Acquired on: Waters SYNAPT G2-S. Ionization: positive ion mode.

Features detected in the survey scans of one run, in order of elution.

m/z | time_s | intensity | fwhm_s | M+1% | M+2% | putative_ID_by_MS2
170.093 | 37 | 6.9e4 | 20 | - | - |
110.072 | 37 | 6.8e3 | 24 | - | - |
144.103 | 42 | 3.5e6 | 13 | - | - |
166.085 | 42 | 3.5e5 | 25 | - | - |
114.067 | 42 | 1.9e5 | 20 | - | - |
182.058 | 42 | 1.7e5 | 17 | - | - |
138.056 | 42 | 9.4e4 | 20 | - | - |
130.087 | 42 | 4.5e3 | 21 | - | - |
215.017 | 46 | 2.1e5 | 17 | - | - |
236.999 | 46 | 6.5e4 | 12 | - | - |
252.972 | 46 | 3.8e4 | 12 | - | - |
160.097 | 46 | 3.3e4 | 24 | 9 | - |
132.078 | 46 | 1.5e4 | 12 | - | - |
132.988 | 46 | 1.3e4 | 12 | - | - |
100.076 | 46 | 9.9e3 | 17 | - | - |
274.954 | 46 | 9.2e3 | 25 | - | - |
156.078 | 46 | 8.9e3 | 37 | - | - |
527.158 | 46 | 7.2e3 | 12 | - | - |
110.061 | 46 | 7.1e3 | 60 | - | - |
258.981 | 46 | 6.0e3 | 12 | - | - |
124.088 | 46 | 5.6e3 | 17 | - | - |
114.055 | 46 | 5.1e3 | 12 | - | - |
241.129 | 46 | 4.6e3 | 17 | - | - |
204.123 | 51 | 2.1e4 | 17 | - | - |
153.066 | 51 | 1.3e4 | 29 | - | - |
144.066 | 51 | 6.7e3 | 13 | - | - |
130.051 | 51 | 5.7e3 | 29 | - | - |
226.069 | 51 | 5.4e3 | 17 | - | - |
267.059 | 54 | 1.0e4 | 17 | - | - |
137.046 | 54 | 9.1e3 | 20 | - | - |
150.078 | 54 | 8.2e3 | 17 | - | - |
181.072 | 54 | 7.9e3 | 24 | - | - |
142.087 | 54 | 7.8e3 | 20 | - | - |
166.073 | 59 | 1.7e5 | 15 | 7 | - |
167.057 | 59 | 7.9e4 | 20 | 11 | 2 |
367.150 | 59 | 4.9e4 | 15 | 20 | - |
325.053 | 59 | 1.7e4 | 20 | 12 | - |
149.046 | 59 | 1.1e4 | 15 | - | - |
110.036 | 59 | 9.5e3 | 20 | - | - |
389.131 | 59 | 6.7e3 | 15 | - | - |
247.108 | 59 | 5.6e3 | 15 | - | - |
124.051 | 59 | 5.0e3 | 15 | - | - |
149.022 | 59 | 4.7e3 | 24 | - | - |
146.082 | 63 | 2.6e4 | 17 | - | - |
235.119 | 63 | 2.1e4 | 20 | - | - |
262.129 | 63 | 1.8e4 | 17 | - | - |
136.076 | 63 | 1.4e4 | 17 | - | - | C8H10NO+
182.081 | 63 | 1.0e4 | 20 | 11 | - |
202.119 | 63 | 1.0e4 | 17 | - | - |
367.063 | 63 | 8.8e3 | 17 | 25 | - |
240.109 | 63 | 8.3e3 | 12 | - | - |
165.055 | 63 | 7.7e3 | 17 | - | - |
127.039 | 63 | 7.2e3 | 20 | - | - |
123.045 | 63 | 7.0e3 | 20 | - | - |
119.050 | 63 | 6.6e3 | 17 | - | - |
220.119 | 63 | 5.7e3 | 24 | - | - |
212.053 | 63 | 5.5e3 | 20 | - | - |
353.084 | 63 | 5.2e3 | 20 | - | - |
247.129 | 66 | 2.7e4 | 15 | 11 | - |
160.108 | 66 | 2.2e4 | 15 | - | - |
344.059 | 66 | 2.1e4 | 15 | - | - |
122.097 | 66 | 1.8e4 | 15 | - | - |
118.087 | 66 | 1.2e4 | 15 | - | - |
204.134 | 66 | 8.8e3 | 15 | - | - |
230.103 | 66 | 5.6e3 | 15 | - | - |
269.111 | 66 | 5.0e3 | 15 | - | - |
284.020 | 66 | 4.6e3 | 24 | - | - |
231.084 | 71 | 5.1e4 | 17 | 10 | - |
181.049 | 71 | 8.2e3 | 17 | - | - |
341.048 | 71 | 7.7e3 | 17 | - | - |
379.085 | 71 | 7.3e3 | 20 | 19 | - |
384.187 | 71 | 5.8e3 | 23 | 30 | - |
112.051 | 71 | 5.2e3 | 25 | - | - |
357.103 | 71 | 5.0e3 | 20 | - | - |
241.155 | 74 | 3.1e4 | 33 | 13 | - |
129.055 | 74 | 8.5e3 | 13 | - | - |
125.024 | 74 | 7.8e3 | 13 | - | - |
199.108 | 74 | 6.6e3 | 25 | - | - |
253.116 | 74 | 5.3e3 | 21 | - | - |
174.124 | 79 | 1.0e5 | 21 | 8 | 1 |
144.066 | 79 | 1.1e4 | 13 | - | - |
326.087 | 79 | 8.2e3 | 16 | - | - |
153.067 | 83 | 1.9e5 | 16 | 7 | - |
154.051 | 83 | 4.4e4 | 16 | - | - |
136.040 | 83 | 3.3e4 | 16 | - | - |
343.064 | 83 | 3.0e4 | 16 | 13 | - |
276.144 | 83 | 2.9e4 | 12 | - | - |
311.074 | 83 | 7.6e3 | 16 | - | - |
175.048 | 83 | 5.7e3 | 13 | - | - |
173.079 | 83 | 5.7e3 | 20 | - | - |
365.045 | 83 | 5.4e3 | 16 | - | - |
229.155 | 87 | 2.2e5 | 48 | 11 | 1 |
120.082 | 87 | 5.1e4 | 15 | 9 | - | C8H10N+
103.055 | 87 | 6.1e3 | 15 | - | - |
203.082 | 91 | 2.5e4 | 17 | 13 | - |
166.050 | 91 | 2.1e4 | 17 | - | - |
257.113 | 91 | 2.0e4 | 12 | - | - |
239.101 | 91 | 1.8e4 | 17 | - | - |
260.149 | 91 | 1.8e4 | 17 | - | - |
182.068 | 91 | 1.6e4 | 17 | - | - |
221.092 | 91 | 1.4e4 | 17 | - | - | C11H13N2O3+
407.116 | 91 | 1.3e4 | 17 | 11 | - |
175.087 | 91 | 1.2e4 | 17 | - | - |
184.061 | 91 | 1.1e4 | 12 | - | - |
130.066 | 91 | 7.1e3 | 17 | - | - |
218.139 | 91 | 6.3e3 | 17 | - | - |
148.040 | 91 | 5.9e3 | 17 | - | - |
157.077 | 91 | 5.4e3 | 17 | - | - |
232.064 | 91 | 5.3e3 | 17 | - | - |
158.060 | 91 | 5.2e3 | 17 | - | - |
136.062 | 94 | 4.3e4 | 20 | - | - |
206.043 | 94 | 1.1e4 | 12 | - | - |
139.051 | 94 | 6.2e3 | 12 | - | - |
303.095 | 99 | 8.8e4 | 17 | - | - |
262.165 | 99 | 4.1e4 | 17 | - | - |
249.085 | 99 | 2.9e4 | 12 | - | - |
227.103 | 99 | 2.3e4 | 17 | - | - |
150.092 | 99 | 1.6e4 | 17 | - | - |
130.050 | 99 | 1.4e4 | 29 | - | - |
381.079 | 99 | 1.3e4 | 25 | - | - |
124.051 | 99 | 1.2e4 | 29 | - | - |
209.093 | 99 | 5.4e3 | 36 | - | - |
331.063 | 99 | 4.7e3 | 12 | - | - |
167.057 | 103 | 2.3e5 | 13 | - | - |
290.160 | 103 | 1.5e5 | 29 | - | - |
367.150 | 103 | 6.2e4 | 17 | - | - |
231.085 | 103 | 3.6e4 | 25 | - | - |
275.110 | 103 | 2.5e4 | 22 | - | - |
223.106 | 103 | 2.4e4 | 17 | - | - |
166.072 | 103 | 2.1e4 | 12 | - | - |
124.040 | 103 | 1.8e4 | 25 | - | - |
152.034 | 103 | 1.3e4 | 13 | - | - |
178.123 | 103 | 5.8e3 | 17 | - | - |
288.144 | 103 | 5.7e3 | 17 | - | - |
264.087 | 103 | 4.7e3 | 25 | - | - |
120.082 | 108 | 3.2e5 | 17 | - | - |
242.100 | 108 | 1.2e5 | 17 | - | - |
327.069 | 108 | 1.0e5 | 17 | - | - |
121.029 | 108 | 6.7e4 | 33 | - | - |
166.087 | 108 | 4.5e4 | 17 | 11 | - |
181.097 | 108 | 3.2e4 | 21 | 9 | - |
184.097 | 108 | 3.0e4 | 17 | - | - |
129.055 | 108 | 2.7e4 | 17 | - | - |
279.134 | 108 | 1.9e4 | 21 | - | - |
417.100 | 108 | 1.6e4 | 12 | - | - |
401.141 | 108 | 1.5e4 | 17 | - | - |
165.066 | 108 | 1.2e4 | 12 | - | - |
256.118 | 108 | 1.0e4 | 21 | - | - |
110.036 | 108 | 9.5e3 | 12 | - | - |
325.053 | 108 | 9.4e3 | 17 | - | - |
182.081 | 108 | 8.5e3 | 34 | - | - |
118.087 | 108 | 8.5e3 | 17 | - | - |
127.039 | 108 | 8.4e3 | 17 | - | - |
171.064 | 108 | 8.1e3 | 22 | - | - |
198.075 | 108 | 6.7e3 | 12 | - | - |
107.050 | 108 | 5.5e3 | 22 | - | - |
132.066 | 108 | 5.5e3 | 17 | - | - |
124.076 | 108 | 5.5e3 | 17 | - | - |
138.092 | 108 | 4.7e3 | 43 | - | - |
181.073 | 111 | 1.6e5 | 17 | - | - |
247.129 | 111 | 1.4e5 | 12 | 12 | 2 |
201.124 | 111 | 7.0e4 | 17 | - | - |
132.045 | 111 | 2.1e4 | 21 | - | - |
221.092 | 111 | 1.7e4 | 17 | - | - |
346.223 | 111 | 1.4e4 | 21 | - | - |
269.112 | 111 | 1.2e4 | 21 | - | - |
255.084 | 111 | 1.1e4 | 26 | - | - |
285.145 | 111 | 1.0e4 | 17 | - | - |
122.025 | 111 | 9.5e3 | 24 | - | - |
116.071 | 111 | 9.5e3 | 34 | - | - |
213.075 | 111 | 9.4e3 | 21 | - | - |
274.165 | 111 | 8.8e3 | 24 | - | - |
164.107 | 111 | 7.8e3 | 12 | - | - |
183.077 | 111 | 7.6e3 | 29 | - | - |
297.143 | 111 | 7.3e3 | 38 | - | - |
208.097 | 111 | 6.6e3 | 34 | - | - |
222.075 | 111 | 6.1e3 | 29 | - | - |
226.108 | 111 | 5.9e3 | 26 | - | - |
386.181 | 111 | 5.4e3 | 41 | - | - |
240.123 | 111 | 5.2e3 | 34 | - | - |
224.092 | 111 | 5.1e3 | 24 | - | - |
253.118 | 111 | 5.0e3 | 29 | - | - |
400.159 | 111 | 4.6e3 | 21 | - | - |
238.107 | 111 | 4.6e3 | 33 | - | - |
207.111 | 116 | 2.5e5 | 16 | - | - |
151.039 | 116 | 1.8e5 | 16 | - | - |
126.092 | 116 | 1.2e5 | 26 | - | - |
277.118 | 116 | 9.6e4 | 16 | 14 | - |
209.129 | 116 | 5.3e4 | 16 | - | - |
197.067 | 116 | 4.1e4 | 12 | - | - |
255.134 | 116 | 3.2e4 | 16 | - | - |
132.103 | 116 | 3.0e4 | 16 | - | - |
399.126 | 116 | 2.5e4 | 29 | 21 | - |
206.045 | 116 | 2.4e4 | 29 | - | - |
123.045 | 116 | 2.0e4 | 16 | - | - |
197.092 | 116 | 2.0e4 | 16 | - | - |
213.124 | 116 | 1.8e4 | 12 | - | - |
148.113 | 116 | 1.8e4 | 16 | - | - |
156.077 | 116 | 1.4e4 | 12 | - | - |
237.124 | 116 | 1.3e4 | 21 | - | - |
